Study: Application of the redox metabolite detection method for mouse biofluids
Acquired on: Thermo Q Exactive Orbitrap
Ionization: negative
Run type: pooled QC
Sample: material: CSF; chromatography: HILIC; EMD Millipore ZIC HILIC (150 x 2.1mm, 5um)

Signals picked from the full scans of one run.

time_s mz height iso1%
523 357.068 6.7e4 -
523 461.131 6.6e4 22
523 128.997 5.6e4 -
523 112.012 4.9e4 -
523 363.038 4.8e4 -
523 182.964 4.8e4 -
523 398.955 4.4e4 -
523 144.030 4.2e4 -
523 185.020 4.2e4 -
523 269.014 4.0e4 -
523 586.993 3.7e4 -
523 294.180 3.7e4 -
523 415.009 3.5e4 -
523 324.083 3.4e4 -
524 71.014 3.8e5 -
524 383.047 3.4e5 -
524 179.056 3.0e5 -
524 118.051 1.8e5 -
524 141.017 5.4e4 -
524 458.903 4.6e4 -
524 185.118 4.0e4 -
524 380.073 3.8e4 -
524 107.050 3.5e4 -
526 163.073 3.0e5 -
526 146.025 5.1e4 -
526 113.036 4.2e4 -
526 137.036 4.0e4 -
527 341.073 1.9e5 9
527 339.057 1.2e5 -
527 127.004 8.1e4 -
527 343.030 5.4e4 -
527 615.183 5.3e4 24
527 382.063 5.0e4 27
529 362.993 4.1e4 -
529 275.013 3.8e4 -
529 260.993 6.0e5 -
529 426.937 5.1e5 -
529 229.986 5.0e5 -
529 416.947 2.8e5 -
529 350.976 2.6e5 -
